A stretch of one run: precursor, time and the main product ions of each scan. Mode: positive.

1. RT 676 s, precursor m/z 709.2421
115.109, 6
137.057, 7
197.081, 5
255.118, 5
265.105, 5
293.128, 6
311.149, 6
323.153, 6
371.158, 6
706.481, 5
706.734, 8
707.171, 5
707.491, 6
709.238, 100

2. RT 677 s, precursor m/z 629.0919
123.040, 5
181.082, 3
193.084, 3
207.097, 3
223.093, 4
255.118, 4
259.094, 3
295.150, 3
309.130, 3
355.070, 3
626.320, 3
627.332, 3
629.094, 100

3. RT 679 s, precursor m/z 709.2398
123.041, 5
164.079, 4
197.078, 4
209.078, 3
217.122, 4
279.159, 4
309.158, 4
707.165, 5
707.362, 3
707.482, 7
709.240, 100

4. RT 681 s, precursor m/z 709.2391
165.051, 5
237.102, 8
253.140, 5
267.120, 7
309.128, 6
339.139, 7
694.980, 5
707.179, 10
707.443, 10
707.501, 6
709.242, 100

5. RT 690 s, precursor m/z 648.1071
123.039, 4
181.078, 3
197.080, 5
209.072, 4
225.074, 3
227.087, 4
251.126, 3
255.121, 4
263.124, 3
399.204, 3
483.176, 3
645.358, 5
645.538, 3
648.104, 100

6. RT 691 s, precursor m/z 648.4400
123.041, 5
137.057, 3
181.085, 4
197.080, 3
237.109, 4
311.119, 3
329.156, 4
645.420, 3
645.460, 5
648.441, 100

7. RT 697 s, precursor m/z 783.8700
181.082, 3
195.098, 5
197.073, 3
211.091, 4
216.921, 4
237.110, 3
255.122, 3
780.525, 5
781.180, 5
782.175, 4
783.872, 100

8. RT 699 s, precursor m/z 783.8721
80.950, 3
123.041, 6
197.075, 3
251.124, 5
293.131, 3
295.147, 3
781.782, 4
783.872, 100

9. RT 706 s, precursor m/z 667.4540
107.961, 4
165.085, 4
216.927, 4
237.111, 6
239.090, 3
311.292, 14
312.290, 4
369.189, 5
665.566, 4
667.452, 100

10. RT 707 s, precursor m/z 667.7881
123.042, 6
184.885, 3
209.077, 3
223.095, 3
235.095, 2
251.087, 3
311.160, 3
311.297, 8
312.301, 4
325.164, 3
363.174, 2
365.013, 3
365.198, 3
366.172, 3
664.471, 5
665.403, 3
665.460, 3
665.570, 3
667.786, 100

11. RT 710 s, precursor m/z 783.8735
157.102, 2
181.087, 3
187.033, 4
216.926, 3
223.096, 2
237.114, 3
253.103, 3
295.162, 2
387.162, 3
438.302, 3
780.273, 4
781.187, 5
783.872, 100

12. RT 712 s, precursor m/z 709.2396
123.041, 4
173.154, 4
311.150, 3
323.141, 3
327.138, 3
381.190, 3
707.176, 4
707.477, 8
709.241, 100

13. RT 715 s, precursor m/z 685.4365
237.110, 1
685.436, 100

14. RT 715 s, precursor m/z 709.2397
226.952, 2
325.166, 3
377.191, 3
437.295, 2
495.263, 10
551.327, 13
552.332, 4
607.392, 11
608.396, 3
609.396, 3
663.452, 8
664.455, 5
707.152, 3
707.478, 5
709.242, 100

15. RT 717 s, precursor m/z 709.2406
121.061, 2
165.092, 2
197.076, 4
216.923, 4
295.151, 2
495.269, 10
496.270, 4
551.332, 10
552.334, 4
607.392, 11
608.394, 7
632.305, 3
663.455, 13
664.457, 5
707.165, 4
707.269, 2
707.359, 3
707.473, 4
709.241, 100

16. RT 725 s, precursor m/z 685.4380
123.044, 3
181.082, 2
195.100, 2
209.078, 2
226.950, 2
251.134, 2
315.076, 2
323.146, 2
411.196, 2
559.514, 5
683.433, 4
683.586, 2
685.436, 100

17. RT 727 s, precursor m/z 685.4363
123.042, 2
158.965, 3
216.927, 2
226.949, 2
235.135, 2
269.131, 2
311.137, 2
323.147, 4
381.185, 3
559.522, 8
683.364, 2
683.432, 5
685.437, 100

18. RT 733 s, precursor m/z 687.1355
123.039, 2
158.963, 2
181.082, 4
195.100, 2
226.952, 3
381.189, 2
445.273, 2
499.380, 1
683.553, 2
684.445, 2
685.436, 68
685.623, 2
687.134, 100

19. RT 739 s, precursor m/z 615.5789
123.038, 10
161.019, 5
181.084, 5
209.078, 8
223.092, 5
251.127, 6
253.104, 5
263.125, 6
295.154, 10
307.151, 5
338.129, 5
351.181, 5
613.318, 5
613.409, 7
613.563, 10
615.582, 100

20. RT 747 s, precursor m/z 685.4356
123.041, 6
137.057, 4
197.078, 4
226.950, 4
253.107, 4
255.121, 4
265.105, 4
683.439, 14
685.434, 100

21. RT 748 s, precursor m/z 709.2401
175.033, 2
197.079, 5
223.092, 3
226.955, 6
237.105, 2
341.159, 2
706.148, 64
706.484, 64
706.685, 2
706.816, 42
707.154, 21
707.484, 11
709.242, 100

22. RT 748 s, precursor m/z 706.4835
81.030, 4
123.041, 3
137.056, 6
158.963, 3
173.154, 7
205.048, 3
253.109, 3
301.212, 3
387.196, 3
704.501, 4
706.484, 100

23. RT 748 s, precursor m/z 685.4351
123.041, 6
158.963, 6
175.035, 8
181.085, 5
205.047, 4
223.097, 6
237.111, 7
311.126, 4
683.432, 8
683.630, 7
685.437, 100

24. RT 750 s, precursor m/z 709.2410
132.987, 3
158.966, 3
231.062, 3
267.121, 3
329.202, 2
705.489, 2
706.150, 85
706.244, 3
706.481, 83
706.574, 4
706.649, 3
706.819, 60
707.153, 26
707.487, 19
709.242, 100

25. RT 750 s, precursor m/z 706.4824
115.111, 4
158.962, 4
173.152, 6
181.086, 3
200.948, 3
209.073, 3
226.951, 4
309.167, 4
311.155, 4
417.159, 3
679.456, 3
703.387, 3
706.483, 100

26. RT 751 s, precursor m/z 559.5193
64.979, 5
107.966, 5
123.040, 10
132.986, 5
137.059, 5
183.063, 4
209.076, 4
211.089, 5
223.096, 4
226.949, 5
235.127, 4
251.125, 4
255.121, 5
357.240, 4
557.381, 7
557.442, 9
559.516, 100

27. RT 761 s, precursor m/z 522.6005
90.977, 3
123.040, 3
132.987, 3
137.058, 4
158.963, 4
179.066, 3
179.112, 3
184.888, 3
217.085, 3
221.115, 3
223.097, 3
235.097, 3
237.110, 4
239.121, 3
295.154, 3
298.348, 3
349.161, 4
519.347, 8
520.278, 4
522.598, 100

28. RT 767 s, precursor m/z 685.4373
123.041, 7
164.081, 6
209.077, 6
226.952, 8
329.161, 6
381.195, 6
683.434, 10
685.437, 100

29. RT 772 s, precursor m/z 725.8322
104.008, 4
123.040, 5
221.112, 4
226.948, 5
685.438, 48
686.438, 27
708.985, 9
709.238, 18
709.496, 12
709.752, 15
709.983, 4
723.001, 5
723.341, 4
723.493, 20
723.618, 4
723.754, 4
724.002, 7
724.252, 9
725.831, 100

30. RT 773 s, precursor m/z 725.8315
123.041, 6
158.962, 9
209.081, 3
251.130, 4
367.174, 4
383.204, 3
685.434, 37
686.442, 14
687.440, 4
708.987, 8
709.239, 14
709.494, 10
709.986, 6
723.503, 6
723.755, 12
724.003, 7
724.256, 5
725.830, 100

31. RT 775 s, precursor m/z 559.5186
123.041, 14
137.057, 9
158.965, 6
164.079, 5
173.079, 6
188.039, 6
195.098, 9
197.080, 6
217.083, 6
226.949, 13
237.113, 7
263.120, 7
281.002, 6
309.121, 6
557.436, 6
559.515, 100

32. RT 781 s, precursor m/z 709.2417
123.043, 5
137.056, 2
165.053, 2
216.919, 2
237.109, 2
707.170, 4
707.384, 4
707.447, 2
707.491, 4
709.241, 100

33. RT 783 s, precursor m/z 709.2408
107.964, 3
123.042, 3
132.986, 3
163.071, 2
173.153, 3
177.090, 3
226.955, 2
231.059, 3
231.194, 2
279.153, 2
707.157, 3
707.381, 3
707.451, 3
709.240, 100

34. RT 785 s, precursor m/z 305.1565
80.950, 4
91.055, 6
167.993, 5
303.143, 16
305.156, 100

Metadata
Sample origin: Homo sapiens
MS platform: maXis
Study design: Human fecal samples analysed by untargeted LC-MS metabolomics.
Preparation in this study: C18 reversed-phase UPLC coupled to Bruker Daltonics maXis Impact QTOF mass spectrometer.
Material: feces
Method: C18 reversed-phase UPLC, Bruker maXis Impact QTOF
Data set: ONR - Human- QTOF
